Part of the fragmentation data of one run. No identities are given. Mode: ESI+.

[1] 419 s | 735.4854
66.978 39
123.119 48
171.027 40
173.132 45
208.108 81
277.168 41
282.065 49
368.351 48
456.268 46
541.234 42
545.335 41
620.317 41
679.426 69
735.483 100

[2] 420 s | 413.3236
111.001 10
113.958 7
129.143 9
142.971 9
162.946 7
217.101 8
222.091 9
238.146 7
283.029 8
313.178 9
348.708 8
363.285 12
371.798 7
413.322 100

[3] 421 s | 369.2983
139.085 50
175.123 59
175.964 36
193.090 33
202.085 46
208.115 37
210.088 48
235.053 39
252.266 46
269.117 41
322.196 42
324.996 35
356.136 38
369.303 100

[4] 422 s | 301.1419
91.055 43
93.066 43
119.095 50
125.967 45
132.074 37
138.026 44
164.000 40
173.895 51
174.094 39
184.883 39
195.117 41
196.111 100
198.121 87
235.894 51

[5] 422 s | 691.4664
51.077 27
142.947 18
159.110 19
305.859 22
319.223 23
334.159 20
338.774 23
403.239 22
471.828 21
571.394 20
583.807 22
644.706 21
646.967 19
691.456 100

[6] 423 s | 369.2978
93.057 31
106.064 32
131.077 34
133.104 34
147.118 46
154.067 39
193.084 64
208.107 56
209.120 50
225.148 30
229.108 30
256.906 31
258.174 40
369.295 100

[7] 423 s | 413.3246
121.098 16
165.052 17
186.050 20
217.130 24
238.152 16
242.196 16
264.012 18
352.935 17
367.410 19
369.182 24
372.160 18
408.022 23
411.374 18
413.322 100

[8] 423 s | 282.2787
97.099 51
100.115 44
107.090 38
114.126 43
132.877 57
137.116 45
150.030 41
156.087 49
184.106 39
192.077 36
196.111 100
198.132 43
212.138 78
256.113 46

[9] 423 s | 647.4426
72.020 87
122.097 70
150.134 80
199.923 83
226.944 91
291.197 74
325.269 81
466.233 78
467.816 72
517.338 83
519.867 76
591.397 100
612.507 83
638.149 96

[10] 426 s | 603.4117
86.869 100
192.853 100
203.198 94
213.881 85
220.123 89
224.212 87
311.297 83
375.195 89
376.314 94
440.256 85
463.246 100
489.315 85
526.044 83
565.330 96

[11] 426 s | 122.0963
106.067 74
107.069 62
108.075 100

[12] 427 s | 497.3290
123.115 51
150.142 48
151.143 47
158.962 46
285.270 53
285.791 47
289.153 53
310.244 53
313.173 100
318.978 51
339.196 54
339.247 51
411.245 64
451.426 50

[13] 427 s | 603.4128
97.097 22
159.113 16
172.065 19
213.122 18
249.153 19
287.861 16
364.163 19
377.327 17
391.224 16
481.283 18
545.368 20
600.932 17
601.386 18
603.407 100

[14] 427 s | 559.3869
168.063 19
173.108 17
175.123 18
179.149 19
184.889 16
239.118 16
385.775 15
445.895 15
495.308 22
519.309 18
525.085 16
557.492 17
557.530 17
559.380 100

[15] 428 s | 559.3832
150.000 70
184.884 64
191.173 57
231.209 64
233.132 57
240.952 55
244.982 63
247.096 60
251.035 55
313.181 85
487.327 61
503.407 67
519.358 100
557.736 69

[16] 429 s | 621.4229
107.969 21
238.924 18
278.885 17
296.149 16
311.216 18
313.181 17
362.247 17
363.077 21
374.309 16
449.749 17
533.285 20
554.418 16
578.472 16
621.420 100

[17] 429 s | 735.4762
153.092 17
166.023 14
200.075 18
208.109 100
277.162 16
278.158 16
279.171 17
284.121 18
324.146 14
346.778 15
701.455 16
709.389 14
729.387 15
732.250 15

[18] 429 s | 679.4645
113.064 25
157.093 19
198.939 19
337.855 20
381.133 24
384.142 22
437.187 22
447.876 20
511.257 20
525.851 21
569.336 19
677.462 30
677.944 20
679.458 100

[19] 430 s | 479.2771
51.976 38
109.099 30
123.117 38
226.944 39
243.135 31
247.124 37
283.216 31
420.380 39
423.199 37
426.820 31
460.256 31
477.355 30
477.382 38
479.274 100

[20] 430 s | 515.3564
102.004 17
188.029 17
207.147 16
257.107 19
271.207 21
288.682 18
291.265 18
371.177 18
381.331 17
386.052 19
434.859 23
469.271 16
513.271 19
515.352 100

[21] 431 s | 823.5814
88.060 88
167.140 77
182.169 88
235.185 93
286.222 74
337.091 88
397.278 72
417.825 75
465.378 77
507.318 72
511.442 89
539.259 77
565.429 75
810.037 100

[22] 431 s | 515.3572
193.151 29
226.953 26
334.155 26
336.820 24
367.303 24
372.267 25
398.032 22
422.243 23
428.273 24
477.308 22
512.442 22
512.500 24
513.294 22
515.354 100

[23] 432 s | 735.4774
86.897 11
190.033 10
193.087 10
193.151 8
208.111 100
209.113 21
214.178 10
223.074 9
243.133 9
277.166 11
292.159 9
306.919 9
575.321 9
649.480 11

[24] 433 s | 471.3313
168.900 13
182.893 13
184.885 17
234.231 13
248.236 12
249.081 14
271.191 14
323.290 14
327.224 11
327.268 11
366.240 11
396.418 13
423.316 12
471.324 100

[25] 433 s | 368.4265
95.080 35
105.066 37
139.092 49
149.129 46
151.080 37
160.973 36
169.032 41
196.117 45
208.108 100
227.094 38
235.048 38
291.107 43
321.168 41
366.320 43

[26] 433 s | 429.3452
109.095 45
145.104 50
177.170 49
199.122 59
244.173 43
245.229 49
297.830 43
300.188 44
340.234 46
356.246 100
357.260 46
373.281 54
412.314 73
413.383 53

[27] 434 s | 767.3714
105.000 49
242.059 27
243.073 100
244.074 31
281.091 37
342.141 44
440.131 40
478.154 32
496.194 25
515.248 26
724.359 25
750.341 71
751.338 26
767.363 100

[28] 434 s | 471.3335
129.066 78
131.068 88
158.112 78
161.133 71
188.144 86
199.934 74
210.218 74
221.229 97
233.157 71
333.243 83
340.204 79
434.275 90
452.294 100
469.410 71

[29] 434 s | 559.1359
117.097 84
155.069 79
247.870 96
312.172 75
314.193 100
316.193 73
349.121 82
357.060 80
357.245 71
363.180 100
435.158 84
471.378 75
531.412 77
557.467 73

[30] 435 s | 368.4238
91.088 16
111.114 17
121.096 20
171.106 15
180.075 16
196.120 21
205.209 15
208.107 28
209.111 15
235.050 18
255.101 18
291.112 16
347.186 16
368.419 100

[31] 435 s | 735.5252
76.887 41
136.062 34
160.845 35
176.903 37
208.110 100
209.109 100
277.170 59
279.105 44
297.236 34
309.190 37
390.901 38
526.377 39
556.914 37
733.499 37

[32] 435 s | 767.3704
104.999 49
158.205 40
243.070 77
342.142 91
343.173 40
440.144 60
478.155 39
494.171 47
495.182 43
516.263 40
564.155 53
750.331 75
765.504 51
767.365 100

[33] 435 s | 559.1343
133.104 81
161.014 71
209.023 100
216.126 83
266.999 72
277.163 74
277.212 80
296.095 69
314.175 74
315.170 75
350.278 81
519.363 75
533.396 71
556.395 71

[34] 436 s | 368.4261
132.089 9
142.161 9
145.076 10
208.111 18
208.159 10
209.114 13
242.143 10
261.196 11
266.021 12
268.184 11
285.007 11
291.105 9
323.244 10
368.424 100

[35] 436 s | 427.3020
135.114 18
142.018 28
175.149 18
191.173 25
199.994 26
210.117 27
238.106 29
292.122 20
353.175 25
366.198 21
369.255 18
371.223 26
425.263 26
427.299 100

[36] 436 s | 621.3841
68.990 93
208.016 84
250.181 100
263.188 78
285.815 73
315.171 82
374.841 87
532.359 71
553.364 82
605.224 78
618.417 84
618.466 76
619.421 76
619.487 71

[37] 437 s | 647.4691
186.961 13
197.978 12
243.872 13
273.221 13
284.807 14
285.163 12
301.148 15
391.374 13
398.891 13
561.396 12
575.518 13
644.415 19
645.499 13
647.463 100

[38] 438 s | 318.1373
105.067 18
106.066 16
114.010 49
116.005 43
131.086 25
133.099 30
135.105 16
136.076 16
141.021 100
142.026 24
143.018 33
161.096 29
163.098 18
178.118 24

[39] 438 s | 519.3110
97.102 44
130.163 38
172.123 54
184.893 48
206.129 39
221.132 43
288.892 43
291.126 41
314.840 40
366.712 49
516.370 39
517.370 64
517.380 65
519.310 100

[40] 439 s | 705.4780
101.062 16
123.009 18
173.074 21
217.172 24
266.170 23
267.985 17
284.897 21
325.065 19
485.239 18
511.299 17
561.462 17
659.464 17
702.412 20
705.477 100

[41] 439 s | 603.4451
105.001 16
146.094 16
163.148 21
253.099 16
274.142 17
285.254 17
292.155 19
351.315 17
449.222 18
465.190 19
517.390 17
561.405 19
576.564 17
603.440 100

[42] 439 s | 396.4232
98.974 76
174.124 74
191.019 73
194.115 71
200.997 73
203.068 81
211.108 94
218.997 73
236.157 74
265.171 92
270.163 100
284.290 79
309.127 76
340.355 89

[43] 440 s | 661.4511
159.135 10
209.160 9
280.140 9
287.237 13
300.257 9
333.138 9
439.195 10
453.204 9
477.322 10
495.252 13
626.387 10
658.113 10
658.419 11
661.452 100

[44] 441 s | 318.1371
106.048 9
114.009 45
116.009 8
133.102 9
141.020 100
142.025 27
142.075 9
143.017 35
143.089 9
145.061 7
146.076 8
161.095 26
178.121 16
270.182 7

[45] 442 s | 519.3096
151.111 21
158.092 18
166.174 17
215.079 20
219.135 18
229.072 19
243.135 41
244.140 18
359.989 18
463.778 18
516.414 28
517.354 23
517.386 26
519.308 100

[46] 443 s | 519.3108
71.924 37
96.086 35
121.100 43
155.069 40
193.190 36
195.782 39
362.209 33
364.197 34
420.062 33
466.250 40
516.393 61
517.355 37
517.389 100
519.306 59

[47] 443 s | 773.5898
163.110 23
203.139 12
212.994 9
219.172 100
220.175 23
228.996 9
303.171 8
305.185 11
489.298 9
509.328 12
716.355 9
766.371 9
770.194 9
773.581 80

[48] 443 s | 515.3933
95.086 20
107.085 20
109.102 22
119.085 21
121.104 20
123.116 19
125.132 27
239.238 50
257.247 73
258.250 29
318.804 22
512.517 19
513.463 23
515.388 100

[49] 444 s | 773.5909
164.094 22
179.850 23
181.037 26
203.142 23
219.170 100
219.217 20
220.176 31
305.186 28
496.297 42
497.294 24
580.647 20
747.505 21
771.478 24
773.581 92

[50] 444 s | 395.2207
91.055 45
96.092 50
114.094 46
141.024 42
144.993 42
147.119 55
152.997 50
158.992 44
189.005 43
198.962 50
199.003 100
217.027 44
284.294 42
340.365 52

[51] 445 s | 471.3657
66.045 14
144.939 11
158.972 12
228.117 11
250.060 65
277.189 13
305.713 13
306.122 63
339.998 12
362.184 85
418.244 20
451.261 12
461.273 11
471.360 100

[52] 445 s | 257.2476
116.157 16
117.056 28
129.064 25
170.089 22
171.103 100
172.109 21
181.078 20
184.108 26
185.120 27
188.111 22
212.123 22
212.147 27
240.134 16
244.160 22

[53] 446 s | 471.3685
135.082 15
147.117 17
163.931 14
201.166 17
250.062 52
287.034 16
306.120 45
307.124 16
362.179 46
363.196 18
409.353 16
429.010 14
469.306 15
471.362 100

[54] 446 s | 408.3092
135.077 41
136.073 82
164.106 44
178.116 57
184.109 48
192.133 43
192.152 53
200.033 45
206.157 41
220.167 61
235.179 43
250.173 100
275.013 46
341.402 47

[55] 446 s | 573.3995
117.052 37
149.131 42
197.133 38
291.886 40
361.236 41
429.142 37
431.967 39
497.272 40
498.293 40
527.386 40
568.989 40
570.371 40
570.481 48
573.400 100

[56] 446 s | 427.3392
78.024 17
137.099 16
179.008 15
197.032 14
211.003 15
226.162 14
233.199 14
244.170 16
311.296 29
395.285 13
408.287 15
425.324 33
425.353 15
427.338 100

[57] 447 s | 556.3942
67.089 21
75.083 19
98.096 100
108.081 21
147.108 19
251.846 23
283.270 20
321.121 19
346.804 19
402.289 19
460.278 18
473.335 17
531.880 18
554.343 22

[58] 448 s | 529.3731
121.085 13
128.958 16
166.212 13
184.882 12
191.178 12
219.173 13
230.154 13
239.081 12
246.243 15
251.174 12
331.780 13
527.430 20
527.546 14
529.366 100

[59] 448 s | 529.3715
133.097 19
146.108 22
159.110 17
243.008 18
271.286 17
364.307 21
385.138 18
429.295 21
444.345 18
471.400 21
472.295 17
513.258 18
527.424 22
529.365 100

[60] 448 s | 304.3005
136.118 80
145.071 57
177.122 73
183.116 93
185.112 70
187.130 62
212.234 55
226.126 65
230.160 59
245.157 55
246.180 55
273.135 55
276.120 64
302.240 100

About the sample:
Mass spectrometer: maXis
Run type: standard
Dose: 10 µM
Extract: methanol
Study: NIH Pharmacologically Active Library
